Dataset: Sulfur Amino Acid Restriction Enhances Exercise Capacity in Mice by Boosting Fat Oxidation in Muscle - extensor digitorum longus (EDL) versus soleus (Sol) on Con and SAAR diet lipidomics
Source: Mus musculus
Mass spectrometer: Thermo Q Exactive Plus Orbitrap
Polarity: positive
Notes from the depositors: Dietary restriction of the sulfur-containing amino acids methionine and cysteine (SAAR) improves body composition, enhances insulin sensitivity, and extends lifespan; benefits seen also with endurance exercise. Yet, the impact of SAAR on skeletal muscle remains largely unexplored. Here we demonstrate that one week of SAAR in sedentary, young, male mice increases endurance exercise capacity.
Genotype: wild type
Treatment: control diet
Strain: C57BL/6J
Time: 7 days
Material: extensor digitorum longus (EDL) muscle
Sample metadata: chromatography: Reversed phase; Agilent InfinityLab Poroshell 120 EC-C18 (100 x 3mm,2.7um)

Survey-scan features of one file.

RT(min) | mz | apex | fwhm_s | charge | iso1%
19.84 | 515.424 | 3.2e5 | 13 | - | -
19.86 | 972.800 | 1.5e6 | 14 | 1 | 88
19.86 | 777.861 | 3.1e5 | 14 | - | -
19.88 | 910.783 | 1.1e6 | 20 | - | -
19.88 | 992.863 | 1.1e6 | 11 | 1 | 71
19.88 | 847.988 | 9.0e5 | 13 | 1 | 51
19.88 | 776.857 | 3.5e5 | 15 | - | -
19.88 | 805.856 | 3.3e5 | 15 | - | -
19.90 | 551.503 | 1.9e6 | 13 | 1 | 38
19.90 | 890.817 | 1.8e6 | 13 | 1 | 63
19.90 | 920.827 | 1.8e6 | 10 | 1 | 66
19.90 | 948.852 | 7.5e5 | 13 | 1 | 77
19.93 | 849.562 | 1.3e6 | 10 | 1 | 60
19.93 | 853.724 | 1.1e6 | 10 | 1 | 58
19.93 | 975.817 | 1.1e6 | 24 | 1 | 24
19.93 | 962.836 | 6.0e5 | 10 | 1 | 76
19.93 | 831.744 | 5.6e5 | 8 | 1 | 53
19.93 | 577.389 | 4.6e5 | 18 | - | -
19.95 | 810.754 | 2.4e6 | 11 | 1 | 53
19.95 | 603.534 | 1.4e6 | 8 | - | -
19.95 | 535.581 | 3.2e5 | 14 | - | -
19.97 | 912.799 | 2.9e6 | 13 | 1 | 76
19.97 | 974.874 | 1.2e6 | 10 | 1 | 66
19.97 | 873.969 | 1.1e6 | 14 | - | -
19.97 | 988.853 | 6.9e5 | 10 | 1 | 60
20.00 | 577.518 | 2.9e6 | 17 | - | -
20.00 | 946.842 | 2.0e6 | 10 | 1 | 63
20.00 | 939.812 | 1.9e6 | 13 | 1 | 62
20.00 | 873.955 | 1.6e6 | 10 | - | -
20.00 | 916.812 | 7.5e5 | 10 | - | -
20.00 | 702.649 | 5.8e5 | 57 | - | -
20.00 | 713.655 | 5.1e5 | 84 | - | -
20.02 | 875.614 | 1.6e6 | 11 | 1 | 55
20.02 | 879.738 | 1.3e6 | 14 | 1 | 59
20.02 | 857.758 | 1.2e6 | 10 | 1 | 53
20.02 | 778.589 | 9.8e5 | 42 | 1 | 55
20.02 | 263.236 | 4.3e5 | 14 | - | -
20.02 | 313.273 | 3.4e5 | 11 | - | -
20.04 | 487.392 | 3.8e5 | 8 | - | -
20.07 | 899.932 | 1.0e6 | 6 | - | -
20.09 | 763.670 | 7.1e5 | 11 | 1 | 68
20.09 | 339.289 | 3.5e5 | 15 | - | -
20.11 | 972.857 | 1.8e6 | 13 | 1 | 68
20.11 | 965.828 | 1.5e6 | 11 | 1 | 63
20.11 | 883.774 | 1.0e6 | 13 | 1 | 81
20.11 | 921.728 | 3.3e5 | 7 | - | -
20.14 | 899.947 | 1.1e6 | 7 | - | -
20.14 | 566.623 | 8.6e5 | 11 | 1 | 47
20.14 | 902.673 | 7.6e5 | 10 | 1 | 34
20.14 | 549.596 | 5.6e5 | 14 | 1 | 20
20.14 | 790.872 | 4.7e5 | 27 | - | -
20.14 | 880.776 | 4.0e5 | 11 | 1 | 68
20.16 | 905.756 | 1.5e6 | 11 | 1 | 62
20.16 | 974.816 | 1.4e6 | 25 | - | -
20.16 | 936.802 | 8.9e5 | 11 | - | -
20.16 | 805.748 | 3.9e5 | 47 | - | -
20.18 | 788.752 | 4.7e5 | 43 | - | -
20.18 | 806.759 | 4.6e5 | 7 | - | -
20.21 | 976.831 | 1.7e6 | 24 | 1 | 65
20.21 | 996.896 | 7.4e5 | 10 | 1 | 69
20.21 | 866.816 | 7.1e5 | 8 | 1 | 87
20.21 | 832.774 | 6.2e5 | 8 | - | -
20.21 | 896.828 | 5.5e5 | 8 | - | -
20.21 | 825.531 | 3.3e5 | 6 | - | -
20.23 | 834.760 | 5.3e5 | 8 | - | -
20.23 | 907.795 | 5.0e5 | 10 | - | -
20.23 | 700.622 | 4.4e5 | 8 | - | -
20.23 | 748.789 | 4.0e5 | 11 | 1 | 60
20.25 | 892.832 | 2.1e6 | 10 | 1 | 60
20.25 | 922.843 | 1.8e6 | 10 | 1 | 63
20.25 | 855.739 | 1.2e6 | 10 | 1 | 58
20.25 | 851.583 | 1.1e6 | 10 | 1 | 59
20.25 | 849.999 | 1.0e6 | 11 | 1 | 65
20.25 | 964.851 | 8.5e5 | 7 | - | -
20.25 | 938.817 | 7.3e5 | 13 | - | -
20.25 | 930.828 | 3.3e5 | 6 | - | -
20.25 | 776.821 | 3.3e5 | 14 | - | -
20.30 | 948.858 | 1.9e6 | 13 | 1 | 90
20.30 | 714.618 | 5.7e5 | 10 | 1 | 47
20.30 | 763.809 | 3.2e5 | 28 | - | -
20.32 | 941.827 | 1.7e6 | 11 | 1 | 61
20.32 | 875.972 | 1.4e6 | 11 | - | -
20.32 | 976.887 | 1.0e6 | 11 | 1 | 54
20.32 | 990.867 | 5.3e5 | 10 | - | -
20.35 | 881.754 | 1.6e6 | 13 | 1 | 70
20.35 | 877.635 | 1.5e6 | 8 | 1 | 62
20.35 | 859.774 | 8.6e5 | 8 | - | -
20.35 | 918.829 | 6.8e5 | 8 | - | -
20.35 | 595.658 | 3.6e5 | 8 | - | -
20.37 | 742.670 | 2.4e6 | 10 | 1 | 61
20.42 | 690.617 | 1.9e6 | 11 | 1 | 50
20.42 | 974.873 | 1.6e6 | 15 | 1 | 55
20.42 | 885.791 | 7.3e5 | 13 | - | -
20.44 | 838.785 | 2.8e6 | 14 | 1 | 66
20.44 | 943.843 | 1.2e6 | 14 | - | -
20.46 | 967.842 | 1.2e6 | 13 | 1 | 93
20.46 | 901.954 | 1.1e6 | 11 | - | -
20.49 | 580.639 | 6.1e5 | 13 | 1 | 60
20.49 | 981.857 | 4.4e5 | 13 | - | -
20.49 | 602.522 | 4.2e5 | 11 | - | -
